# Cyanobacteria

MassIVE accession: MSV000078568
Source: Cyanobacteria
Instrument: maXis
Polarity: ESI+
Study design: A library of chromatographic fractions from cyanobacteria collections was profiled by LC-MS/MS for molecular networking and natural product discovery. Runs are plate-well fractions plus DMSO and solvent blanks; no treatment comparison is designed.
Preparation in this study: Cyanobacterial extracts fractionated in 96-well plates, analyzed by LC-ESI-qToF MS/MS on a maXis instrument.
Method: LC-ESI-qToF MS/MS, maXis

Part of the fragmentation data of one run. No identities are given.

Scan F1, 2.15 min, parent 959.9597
959.964, Intensität 100 / 921.272, Intensität 6 / 879.277, Intensität 7 / 867.211, Intensität 6 / 861.892, Intensität 7 / 808.384, Intensität 7 / 737.322, Intensität 6 / 709.020, Intensität 7 /
501.062, Intensität 6 / 134.991, Intensität 9

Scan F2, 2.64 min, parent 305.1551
305.155, Intensität 100 / 303.142, Intensität 10 / 288.198, Intensität 6 / 265.146, Intensität 6 / 248.973, Intensität 9 / 245.933, Intensität 7 / 225.054, Intensität 6 / 212.995, Intensität 6 /
201.128, Intensität 7 / 145.000, Intensität 7

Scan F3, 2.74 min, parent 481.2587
481.265, Intensität 100 / 479.262, Intensität 11 / 465.159, Intensität 8 / 419.272, Intensität 7 / 402.180, Intensität 8 / 398.056, Intensität 8 / 349.165, Intensität 7 / 223.154, Intensität 8 /
158.962, Intensität 7 / 128.148, Intensität 7

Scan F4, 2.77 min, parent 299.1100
299.109, Intensität 100 / 258.251, Intensität 12 / 257.247, Intensität 22 / 253.052, Intensität 12 / 238.038, Intensität 12 / 221.114, Intensität 13 / 213.072, Intensität 13 / 195.064, Intensität 17 /
185.119, Intensität 16 / 162.973, Intensität 16

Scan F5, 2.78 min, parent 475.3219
475.324, Intensität 100 / 473.235, Intensität 12 / 472.821, Intensität 9 / 370.191, Intensität 9 / 355.109, Intensität 9 / 341.238, Intensität 13 / 319.852, Intensität 9 / 300.074, Intensität 9 /
179.036, Intensität 9 / 171.069, Intensität 9

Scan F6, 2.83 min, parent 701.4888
701.489, Intensität 100 / 686.194, Intensität 6 / 661.980, Intensität 7 / 615.434, Intensität 7 / 515.268, Intensität 6 / 509.076, Intensität 8 / 281.134, Intensität 7 / 168.038, Intensität 9 /
166.992, Intensität 6 / 125.078, Intensität 6

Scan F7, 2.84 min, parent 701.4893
701.496, Intensität 100 / 626.282, Intensität 4 / 586.995, Intensität 4 / 545.028, Intensität 5 / 499.171, Intensität 4 / 494.230, Intensität 4 / 315.107, Intensität 4 / 239.076, Intensität 4 /
185.112, Intensität 5 / 145.108, Intensität 4

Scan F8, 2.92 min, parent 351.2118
351.212, Intensität 100 / 348.667, Intensität 13 / 321.095, Intensität 12 / 319.180, Intensität 12 / 306.151, Intensität 15 / 303.135, Intensität 17 / 299.135, Intensität 11 / 232.067, Intensität 11 /
174.898, Intensität 11 / 139.114, Intensität 13

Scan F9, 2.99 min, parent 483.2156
483.220, Intensität 100 / 481.253, Intensität 3 / 466.316, Intensität 3 / 464.179, Intensität 3 / 412.286, Intensität 3 / 410.263, Intensität 3 / 361.147, Intensität 3 / 309.014, Intensität 3 /
269.203, Intensität 3 / 123.044, Intensität 3

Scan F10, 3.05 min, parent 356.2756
356.278, Intensität 100 / 354.231, Intensität 23 / 307.149, Intensität 10 / 280.120, Intensität 9 / 278.145, Intensität 9 / 236.984, Intensität 9 / 209.054, Intensität 11 / 151.115, Intensität 12 /
125.046, Intensität 9 / 95.090, Intensität 10

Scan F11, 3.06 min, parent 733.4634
733.472, Intensität 100 / 731.349, Intensität 13 / 729.609, Intensität 11 / 702.450, Intensität 12 / 701.439, Intensität 23 / 620.394, Intensität 14 / 521.312, Intensität 16 / 458.255, Intensität 18 /
336.182, Intensität 14 / 240.125, Intensität 15

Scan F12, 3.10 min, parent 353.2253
353.228, Intensität 100 / 351.212, Intensität 35 / 351.129, Intensität 14 / 333.074, Intensität 8 / 313.153, Intensität 8 / 299.167, Intensität 9 / 229.095, Intensität 8 / 152.075, Intensität 8 /
149.098, Intensität 11 / 120.046, Intensität 8

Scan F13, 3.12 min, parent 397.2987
397.304, Intensität 100 / 395.240, Intensität 11 / 394.250, Intensität 8 / 345.201, Intensität 9 / 329.178, Intensität 8 / 324.121, Intensität 8 / 277.186, Intensität 8 / 260.178, Intensität 9 /
198.132, Intensität 8 / 194.155, Intensität 9

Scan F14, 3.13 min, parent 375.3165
375.322, Intensität 55 / 373.193, Intensität 6 / 373.151, Intensität 6 / 358.734, Intensität 6 / 358.236, Intensität 8 / 271.249, Intensität 19 / 270.243, Intensität 100 / 269.090, Intensität 6 /
189.131, Intensität 6 / 167.111, Intensität 6

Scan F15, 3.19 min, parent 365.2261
365.230, Intensität 100 / 363.152, Intensität 7 / 325.232, Intensität 7 / 294.050, Intensität 7 / 249.147, Intensität 7 / 221.088, Intensität 8 / 189.106, Intensität 7 / 175.073, Intensität 7 /
140.107, Intensität 7 / 98.068, Intensität 7

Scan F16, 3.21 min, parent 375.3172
375.320, Intensität 56 / 373.198, Intensität 4 / 372.150, Intensität 4 / 295.151, Intensität 6 / 271.247, Intensität 20 / 270.242, Intensität 100 / 215.990, Intensität 3 / 208.111, Intensität 3 /
144.986, Intensität 3 / 115.979, Intensität 3

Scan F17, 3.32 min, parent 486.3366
486.344, Intensität 100 / 470.348, Intensität 11 / 351.136, Intensität 10 / 300.059, Intensität 9 / 299.163, Intensität 10 / 236.149, Intensität 41 / 225.005, Intensität 9 / 208.057, Intensität 9 /
174.047, Intensität 8 / 141.127, Intensität 9

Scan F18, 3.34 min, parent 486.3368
486.342, Intensität 100 / 484.314, Intensität 5 / 484.229, Intensität 5 / 470.344, Intensität 7 / 468.335, Intensität 4 / 406.014, Intensität 3 / 405.132, Intensität 3 / 237.153, Intensität 3 /
236.151, Intensität 22 / 223.207, Intensität 5

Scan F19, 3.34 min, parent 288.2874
288.290, Intensität 100 / 249.911, Intensität 7 / 249.194, Intensität 7 / 242.201, Intensität 7 / 240.127, Intensität 7 / 235.781, Intensität 8 / 210.071, Intensität 7 / 209.123, Intensität 8 /
181.055, Intensität 8 / 168.103, Intensität 7

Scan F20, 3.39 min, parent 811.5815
811.589, Intensität 100 / 808.030, Intensität 7 / 803.196, Intensität 6 / 737.054, Intensität 5 / 735.763, Intensität 5 / 667.256, Intensität 5 / 625.762, Intensität 6 / 503.303, Intensität 5 /
419.422, Intensität 5 / 179.945, Intensität 5

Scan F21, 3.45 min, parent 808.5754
751.248, Intensität 100 / 725.273, Intensität 65 / 502.137, Intensität 66 / 414.786, Intensität 66 / 383.265, Intensität 80 / 371.065, Intensität 61 / 361.230, Intensität 59 / 355.234, Intensität 84 /
348.229, Intensität 61 / 253.082, Intensität 64

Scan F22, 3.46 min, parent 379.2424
379.246, Intensität 100 / 377.246, Intensität 13 / 369.254, Intensität 9 / 317.139, Intensität 9 / 309.163, Intensität 9 / 308.076, Intensität 8 / 193.055, Intensität 8 / 169.115, Intensität 8 /
153.107, Intensität 9 / 151.048, Intensität 9

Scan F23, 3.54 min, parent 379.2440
379.245, Intensität 100 / 370.209, Intensität 7 / 369.264, Intensität 6 / 339.105, Intensität 6 / 303.982, Intensität 6 / 300.108, Intensität 6 / 271.239, Intensität 6 / 210.069, Intensität 6 /
199.034, Intensität 6 / 139.071, Intensität 6

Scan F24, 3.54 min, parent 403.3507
403.351, Intensität 38 / 326.110, Intensität 6 / 323.073, Intensität 6 / 315.097, Intensität 5 / 299.277, Intensität 30 / 298.273, Intensität 100 / 255.238, Intensität 5 / 227.193, Intensität 6 /
175.111, Intensität 6 / 134.019, Intensität 5

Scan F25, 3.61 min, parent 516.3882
516.387, Intensität 32 / 514.371, Intensität 5 / 500.380, Intensität 15 / 499.381, Intensität 38 / 499.242, Intensität 5 / 498.378, Intensität 100 / 480.369, Intensität 5 / 236.148, Intensität 23 /
162.116, Intensität 6 / 144.104, Intensität 7

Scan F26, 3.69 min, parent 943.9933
943.994, Intensität 100 / 855.053, Intensität 10 / 798.350, Intensität 8 / 772.336, Intensität 8 / 661.259, Intensität 8 / 511.847, Intensität 9 / 499.288, Intensität 8 / 477.194, Intensität 11 /
413.169, Intensität 9 / 226.950, Intensität 8

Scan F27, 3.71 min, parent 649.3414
649.340, Intensität 100 / 647.348, Intensität 1 / 646.326, Intensität 2 / 623.181, Intensität 1 / 612.630, Intensität 1 / 581.605, Intensität 1 / 489.299, Intensität 2 / 488.291, Intensität 4 /
487.285, Intensität 10 / 264.892, Intensität 1

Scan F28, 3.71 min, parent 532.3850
532.382, Intensität 100 / 515.379, Intensität 28 / 514.371, Intensität 66 / 499.385, Intensität 18 / 498.381, Intensität 43 / 430.279, Intensität 22 / 418.276, Intensität 17 / 290.159, Intensität 30 /
237.151, Intensität 18 / 236.150, Intensität 88

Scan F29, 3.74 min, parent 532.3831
532.382, Intensität 100 / 515.376, Intensität 29 / 514.376, Intensität 49 / 499.380, Intensität 19 / 498.378, Intensität 67 / 431.282, Intensität 22 / 430.278, Intensität 45 / 412.267, Intensität 19 /
290.160, Intensität 61 / 236.148, Intensität 87

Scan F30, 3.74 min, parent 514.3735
514.371, Intensität 100 / 512.253, Intensität 8 / 512.213, Intensität 8 / 494.370, Intensität 8 / 480.402, Intensität 10 / 417.185, Intensität 9 / 333.165, Intensität 9 / 297.168, Intensität 7 /
236.148, Intensität 47 / 144.102, Intensität 8

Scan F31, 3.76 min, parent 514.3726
514.372, Intensität 100 / 498.371, Intensität 9 / 333.159, Intensität 7 / 237.153, Intensität 25 / 236.150, Intensität 34 / 233.155, Intensität 6 / 156.033, Intensität 7 / 147.120, Intensität 6 /
144.102, Intensität 8 / 121.049, Intensität 6

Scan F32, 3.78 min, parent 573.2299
573.233, Intensität 100 / 571.306, Intensität 22 / 541.025, Intensität 8 / 461.064, Intensität 9 / 426.027, Intensität 9 / 418.874, Intensität 11 / 333.165, Intensität 9 / 268.295, Intensität 8 /
250.957, Intensität 8 / 174.033, Intensität 9

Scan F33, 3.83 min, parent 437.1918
437.194, Intensität 100 / 435.270, Intensität 9 / 387.251, Intensität 7 / 366.371, Intensität 7 / 342.661, Intensität 7 / 333.165, Intensität 7 / 293.113, Intensität 6 / 212.096, Intensität 7 /
180.987, Intensität 7 / 83.870, Intensität 6

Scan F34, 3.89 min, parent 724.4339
646.220, Intensität 5 / 645.229, Intensität 9 / 568.218, Intensität 6 / 567.214, Intensität 23 / 524.741, Intensität 5 / 439.195, Intensität 12 / 438.193, Intensität 24 / 437.192, Intensität 100 /
357.023, Intensität 5 / 310.244, Intensität 8

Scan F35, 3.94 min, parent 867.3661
668.184, Intensität 4 / 528.913, Intensität 5 / 480.419, Intensität 5 / 455.168, Intensität 14 / 454.171, Intensität 24 / 453.167, Intensität 100 / 451.946, Intensität 4 / 438.189, Intensität 5 /
437.197, Intensität 16 / 435.992, Intensität 4

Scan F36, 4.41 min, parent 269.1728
269.171, Intensität 100 / 267.134, Intensität 10 / 261.132, Intensität 10 / 252.128, Intensität 19 / 251.198, Intensität 10 / 243.115, Intensität 11 / 230.245, Intensität 10 / 162.945, Intensität 10 /
158.184, Intensität 10 / 76.915, Intensität 9

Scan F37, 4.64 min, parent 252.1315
252.131, Intensität 100 / 250.188, Intensität 12 / 211.116, Intensität 10 / 191.028, Intensität 11 / 170.924, Intensität 10 / 158.030, Intensität 17 / 156.035, Intensität 68 / 147.033, Intensität 19 /
131.001, Intensität 36 / 101.917, Intensität 10

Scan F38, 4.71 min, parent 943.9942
943.991, Intensität 100 / 894.876, Intensität 7 / 876.394, Intensität 6 / 866.461, Intensität 6 / 851.275, Intensität 6 / 849.587, Intensität 6 / 841.192, Intensität 7 / 780.115, Intensität 7 /
718.681, Intensität 6 / 487.282, Intensität 12

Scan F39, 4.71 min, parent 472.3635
472.363, Intensität 100 / 470.347, Intensität 11 / 432.175, Intensität 9 / 393.083, Intensität 10 / 391.990, Intensität 10 / 374.281, Intensität 9 / 311.995, Intensität 10 / 237.149, Intensität 22 /
236.147, Intensität 22 / 110.982, Intensität 9

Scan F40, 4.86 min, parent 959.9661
959.962, Intensität 100 / 929.209, Intensität 8 / 923.093, Intensität 7 / 869.188, Intensität 7 / 851.910, Intensität 8 / 765.325, Intensität 7 / 484.162, Intensität 7 / 447.904, Intensität 7 /
265.142, Intensität 8 / 166.049, Intensität 7

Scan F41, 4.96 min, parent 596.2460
596.248, Intensität 100 / 532.490, Intensität 30 / 522.222, Intensität 30 / 431.027, Intensität 33 / 313.209, Intensität 38 / 301.004, Intensität 41 / 282.976, Intensität 69 / 270.983, Intensität 39 /
264.970, Intensität 97 / 221.136, Intensität 60

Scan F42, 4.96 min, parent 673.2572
596.248, Intensität 56 / 595.245, Intensität 92 / 583.271, Intensität 33 / 515.318, Intensität 100 / 369.244, Intensität 34 / 347.670, Intensität 34 / 337.110, Intensität 34 / 264.964, Intensität 35 /
261.969, Intensität 31 / 245.065, Intensität 31

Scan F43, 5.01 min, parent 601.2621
601.260, Intensität 100 / 598.250, Intensität 3 / 560.775, Intensität 2 / 345.018, Intensität 4 / 291.177, Intensität 2 / 288.996, Intensität 6 / 284.996, Intensität 2 / 270.987, Intensität 9 /
198.971, Intensität 2 / 72.909, Intensität 2

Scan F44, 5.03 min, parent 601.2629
601.262, Intensität 100 / 595.250, Intensität 3 / 583.256, Intensität 2 / 489.981, Intensität 2 / 473.000, Intensität 2 / 346.022, Intensität 2 / 272.985, Intensität 3 / 270.984, Intensität 7 /
263.133, Intensität 3 / 227.973, Intensität 2

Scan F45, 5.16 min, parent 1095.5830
601.260, Intensität 13 / 595.247, Intensität 10 / 541.290, Intensität 21 / 540.291, Intensität 41 / 539.289, Intensität 100 / 313.278, Intensität 14 / 239.237, Intensität 29 / 179.000, Intensität 8 /
174.030, Intensität 9 / 124.871, Intensität 10

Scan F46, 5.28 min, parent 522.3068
522.305, Intensität 100 / 519.303, Intensität 17 / 508.014, Intensität 10 / 507.499, Intensität 24 / 498.494, Intensität 60 / 489.979, Intensität 10 / 489.492, Intensität 15 / 480.205, Intensität 10 /
443.176, Intensität 11 / 277.221, Intensität 10

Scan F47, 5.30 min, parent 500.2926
500.295, Intensität 100 / 498.324, Intensität 5 / 497.797, Intensität 6 / 495.257, Intensität 5 / 445.270, Intensität 4 / 434.266, Intensität 5 / 433.403, Intensität 4 / 433.246, Intensität 4 /
430.934, Intensität 4 / 199.096, Intensität 4

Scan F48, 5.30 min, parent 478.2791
478.282, Intensität 100 / 459.221, Intensität 12 / 413.132, Intensität 11 / 350.683, Intensität 12 / 333.206, Intensität 10 / 217.125, Intensität 10 / 173.029, Intensität 12 / 158.998, Intensität 11 /
121.061, Intensität 16 / 111.121, Intensität 13

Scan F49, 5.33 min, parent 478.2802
478.281, Intensität 100 / 476.317, Intensität 3 / 475.804, Intensität 5 / 475.277, Intensität 4 / 467.297, Intensität 5 / 411.730, Intensität 4 / 369.131, Intensität 4 / 243.149, Intensität 4 /
232.129, Intensität 5 / 177.110, Intensität 4

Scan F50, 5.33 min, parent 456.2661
456.267, Intensität 100 / 453.766, Intensität 9 / 453.292, Intensität 11 / 387.033, Intensität 8 / 384.961, Intensität 7 / 343.222, Intensität 9 / 326.995, Intensität 8 / 237.141, Intensität 7 /
183.098, Intensität 8 / 177.123, Intensität 10

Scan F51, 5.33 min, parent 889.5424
889.546, Intensität 100 / 886.576, Intensität 8 / 875.782, Intensität 7 / 861.296, Intensität 7 / 805.670, Intensität 7 / 618.226, Intensität 10 / 601.254, Intensität 11 / 571.007, Intensität 7 /
434.913, Intensität 7 / 177.105, Intensität 8

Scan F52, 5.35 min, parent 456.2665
456.269, Intensität 100 / 454.299, Intensität 4 / 454.255, Intensität 2 / 453.774, Intensität 2 / 453.262, Intensität 4 / 326.208, Intensität 3 / 199.125, Intensität 3 / 165.093, Intensität 4 /
133.089, Intensität 2 / 121.065, Intensität 2

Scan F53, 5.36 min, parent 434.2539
434.256, Intensität 100 / 431.743, Intensität 8 / 431.242, Intensität 11 / 417.264, Intensität 5 / 413.488, Intensität 5 / 347.175, Intensität 8 / 257.143, Intensität 6 / 221.140, Intensität 5 /
199.116, Intensität 5 / 192.042, Intensität 5

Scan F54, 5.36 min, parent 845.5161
845.519, Intensität 100 / 842.570, Intensität 4 / 808.000, Intensität 5 / 758.979, Intensität 3 / 705.750, Intensität 3 / 390.061, Intensität 3 / 288.925, Intensität 3 / 182.167, Intensität 3 /
177.074, Intensität 3 / 136.096, Intensität 4

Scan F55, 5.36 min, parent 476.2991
467.800, Intensität 50 / 467.293, Intensität 96 / 428.186, Intensität 46 / 414.197, Intensität 49 / 411.734, Intensität 100 / 365.135, Intensität 46 / 303.143, Intensität 71 / 277.119, Intensität 51 /
214.993, Intensität 47 / 210.766, Intensität 48

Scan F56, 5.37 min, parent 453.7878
451.219, Intensität 74 / 445.282, Intensität 100 / 389.709, Intensität 94 / 389.212, Intensität 66 / 337.174, Intensität 68 / 254.143, Intensität 67 / 221.149, Intensität 67 / 210.119, Intensität 97 /
199.132, Intensität 66 / 163.099, Intensität 68

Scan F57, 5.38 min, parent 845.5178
845.522, Intensität 100 / 842.580, Intensität 2 / 841.571, Intensität 2 / 837.353, Intensität 1 / 825.745, Intensität 1 / 808.001, Intensität 2 / 778.988, Intensität 1 / 679.783, Intensität 1 /
379.988, Intensität 1 / 357.147, Intensität 2

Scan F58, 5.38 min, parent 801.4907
801.494, Intensität 100 / 754.195, Intensität 2 / 753.218, Intensität 2 / 751.771, Intensität 2 / 706.279, Intensität 2 / 638.981, Intensität 2 / 347.153, Intensität 2 / 318.171, Intensität 2 /
277.132, Intensität 2 / 148.081, Intensität 2

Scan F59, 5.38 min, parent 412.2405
412.241, Intensität 100 / 409.755, Intensität 4 / 409.228, Intensität 3 / 388.287, Intensität 7 / 335.109, Intensität 4 / 221.149, Intensität 4 / 199.113, Intensität 4 / 155.099, Intensität 4 /
133.088, Intensität 6 / 133.069, Intensität 4

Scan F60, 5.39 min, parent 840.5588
840.564, Intensität 100 / 826.574, Intensität 23 / 696.466, Intensität 26 / 681.195, Intensität 28 / 602.276, Intensität 22 / 601.275, Intensität 23 / 345.032, Intensität 24 / 233.193, Intensität 23 /
209.128, Intensität 25 / 191.111, Intensität 22
